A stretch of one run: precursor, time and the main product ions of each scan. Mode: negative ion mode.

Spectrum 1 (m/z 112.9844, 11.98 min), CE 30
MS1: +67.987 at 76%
50.1163:57.7%
55.8496:70.9%
68.9945:100.0%
94.0490:60.5%
96.1966:67.8%
107.8703:59.1%
108.3832:57.1%

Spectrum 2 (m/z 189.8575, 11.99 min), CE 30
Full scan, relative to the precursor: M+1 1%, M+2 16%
61.9870:15.5%
143.8642:100.0%
161.8749:44.8%
189.8575:14.1%

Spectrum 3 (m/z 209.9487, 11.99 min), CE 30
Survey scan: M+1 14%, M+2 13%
61.9870:100.0%
209.9488:75.3%

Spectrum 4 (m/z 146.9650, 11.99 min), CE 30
61.9870:100.0%

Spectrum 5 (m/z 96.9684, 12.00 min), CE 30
78.9578:100.0%
96.9683:14.7%

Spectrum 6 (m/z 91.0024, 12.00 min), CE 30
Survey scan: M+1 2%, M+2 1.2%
62.8236:94.9%
75.0980:100.0%
78.9576:97.7%
87.1899:91.7%

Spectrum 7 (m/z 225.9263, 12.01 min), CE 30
61.9870:100.0%
225.9264:60.7%

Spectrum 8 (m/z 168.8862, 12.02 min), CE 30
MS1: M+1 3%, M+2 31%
61.9870:9.3%
122.8931:100.0%

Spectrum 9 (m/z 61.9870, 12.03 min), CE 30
61.9870:100.0%

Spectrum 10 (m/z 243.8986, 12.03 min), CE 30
61.9870:100.0%
103.9190:11.4%
105.9231:3.8%
149.9126:4.9%
151.9161:5.7%
197.9063:45.2%
213.9156:2.8%
215.9203:11.9%
218.0874:2.7%
243.8993:44.6%

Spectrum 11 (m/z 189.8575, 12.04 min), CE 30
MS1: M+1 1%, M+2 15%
61.9870:16.5%
143.8642:100.0%
161.8749:49.3%
189.8573:16.1%

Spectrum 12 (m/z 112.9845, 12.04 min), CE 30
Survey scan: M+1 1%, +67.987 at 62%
51.1782:47.9%
68.9945:100.0%
69.5846:45.9%
69.9871:55.5%
83.5308:52.5%
90.9729:51.5%
110.3011:56.6%

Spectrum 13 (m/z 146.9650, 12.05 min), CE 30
61.9870:100.0%

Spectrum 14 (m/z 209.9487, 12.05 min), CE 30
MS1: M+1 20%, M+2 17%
61.9870:100.0%
209.9487:66.8%

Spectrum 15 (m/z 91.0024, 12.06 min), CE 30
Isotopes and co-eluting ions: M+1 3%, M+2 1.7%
53.1310:96.5%
58.6743:92.3%
71.5330:91.9%
88.9902:100.0%

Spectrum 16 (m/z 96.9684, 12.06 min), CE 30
78.9578:100.0%
79.9564:2.9%
96.9686:19.8%

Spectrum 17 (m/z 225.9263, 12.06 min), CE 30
61.9870:100.0%
225.9265:63.7%

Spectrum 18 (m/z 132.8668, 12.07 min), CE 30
71.0125:20.8%
72.9919:3.0%
115.0026:33.5%
132.8669:100.0%

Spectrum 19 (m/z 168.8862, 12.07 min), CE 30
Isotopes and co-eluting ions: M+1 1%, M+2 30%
61.9870:9.2%
122.8930:100.0%

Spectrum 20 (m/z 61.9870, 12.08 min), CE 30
61.9870:100.0%

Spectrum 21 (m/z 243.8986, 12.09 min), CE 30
61.9870:100.0%
103.9190:10.7%
105.9234:4.6%
149.9121:4.8%
151.9164:5.6%
197.9063:50.7%
213.9164:2.8%
215.9204:10.9%
216.7831:3.3%
243.8994:41.0%

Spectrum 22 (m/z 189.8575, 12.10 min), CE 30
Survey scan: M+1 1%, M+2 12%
61.9870:16.1%
143.8642:100.0%
161.8749:49.4%
189.8572:16.1%

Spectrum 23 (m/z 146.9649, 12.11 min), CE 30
61.9870:100.0%

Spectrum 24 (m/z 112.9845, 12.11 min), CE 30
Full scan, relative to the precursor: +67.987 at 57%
68.9945:100.0%
86.1107:61.1%

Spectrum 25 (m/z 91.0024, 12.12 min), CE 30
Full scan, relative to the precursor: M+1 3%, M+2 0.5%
61.3883:100.0%
74.0931:86.8%

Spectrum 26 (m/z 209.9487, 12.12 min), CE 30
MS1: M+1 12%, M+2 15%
61.9870:100.0%
209.9487:74.4%

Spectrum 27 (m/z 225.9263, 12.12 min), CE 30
61.9870:100.0%
225.9264:57.5%

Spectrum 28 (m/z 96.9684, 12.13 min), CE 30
78.9578:100.0%
96.9684:14.9%

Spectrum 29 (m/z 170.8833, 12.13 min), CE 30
61.9870:10.0%
124.8901:100.0%

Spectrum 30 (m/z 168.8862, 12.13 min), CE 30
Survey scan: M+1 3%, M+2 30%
61.9870:9.5%
122.8931:100.0%

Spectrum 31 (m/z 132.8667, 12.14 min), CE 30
55.9012:2.0%
71.0125:22.1%
72.9914:2.1%
115.0026:40.5%
132.8668:100.0%

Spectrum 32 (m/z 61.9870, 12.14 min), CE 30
61.9870:100.0%

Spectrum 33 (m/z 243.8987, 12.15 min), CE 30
61.9870:100.0%
103.9190:9.1%
105.9234:3.4%
149.9125:4.1%
151.9167:4.3%
197.9061:47.7%
213.9162:3.8%
215.9201:11.6%
243.8992:35.8%

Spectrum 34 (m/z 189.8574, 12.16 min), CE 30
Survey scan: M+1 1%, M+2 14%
61.9870:15.5%
143.8642:100.0%
161.8749:48.7%
189.8575:14.1%

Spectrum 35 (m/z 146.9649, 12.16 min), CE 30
61.9870:100.0%

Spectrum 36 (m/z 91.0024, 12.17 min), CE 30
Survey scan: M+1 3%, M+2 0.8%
51.0311:90.5%
57.0753:92.7%
58.9276:100.0%
64.9879:77.7%
65.9237:90.7%
84.8943:83.5%

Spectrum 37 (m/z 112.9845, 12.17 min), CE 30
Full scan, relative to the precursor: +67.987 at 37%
50.3665:48.5%
64.2136:51.1%
68.4981:49.3%
68.9945:100.0%
74.8014:45.6%
78.9142:57.4%
81.5799:53.8%
81.6482:50.9%

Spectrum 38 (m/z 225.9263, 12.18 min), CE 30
61.9870:100.0%
225.9264:59.1%

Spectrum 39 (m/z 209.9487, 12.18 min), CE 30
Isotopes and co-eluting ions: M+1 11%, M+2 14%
61.9870:100.0%
209.9488:67.9%

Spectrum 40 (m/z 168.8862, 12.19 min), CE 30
61.9870:9.8%
122.8931:100.0%

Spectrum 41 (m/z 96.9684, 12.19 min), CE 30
78.9578:100.0%
79.9561:2.5%
96.9681:16.5%

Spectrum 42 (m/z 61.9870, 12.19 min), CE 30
61.9870:100.0%

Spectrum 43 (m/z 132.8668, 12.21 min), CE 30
71.0126:25.2%
72.9918:2.1%
115.0026:36.7%
132.8668:100.0%

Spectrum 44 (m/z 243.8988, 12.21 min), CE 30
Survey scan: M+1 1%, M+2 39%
61.9870:100.0%
103.9190:9.8%
105.9232:2.9%
149.9125:4.9%
151.9156:6.1%
197.9061:45.9%
213.9163:2.1%
215.9209:10.8%
243.8993:40.0%

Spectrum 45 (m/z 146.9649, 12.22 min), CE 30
61.9870:100.0%

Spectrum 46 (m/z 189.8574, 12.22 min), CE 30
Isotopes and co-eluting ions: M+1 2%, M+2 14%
61.9870:15.9%
143.8642:100.0%
161.8750:50.5%
189.8576:14.5%

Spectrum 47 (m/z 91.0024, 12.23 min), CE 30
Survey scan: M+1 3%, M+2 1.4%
81.6627:92.1%
81.9748:100.0%

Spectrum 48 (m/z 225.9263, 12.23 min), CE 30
61.9870:100.0%
225.9265:55.8%

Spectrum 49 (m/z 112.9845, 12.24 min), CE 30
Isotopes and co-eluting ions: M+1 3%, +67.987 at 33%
56.7958:47.0%
58.6964:44.2%
68.9945:100.0%

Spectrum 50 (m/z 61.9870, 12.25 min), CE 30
61.9870:100.0%

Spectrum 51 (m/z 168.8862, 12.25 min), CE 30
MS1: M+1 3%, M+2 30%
61.9870:9.3%
122.8931:100.0%

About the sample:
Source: Arabidopsis thaliana
MS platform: Thermo Q Exactive HF hybrid Orbitrap
Preparation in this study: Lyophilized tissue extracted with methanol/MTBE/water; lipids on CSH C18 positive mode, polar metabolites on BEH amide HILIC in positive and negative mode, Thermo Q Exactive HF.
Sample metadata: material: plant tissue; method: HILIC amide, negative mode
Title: Arabidopsis Nit1 knockout metabolomics
Repository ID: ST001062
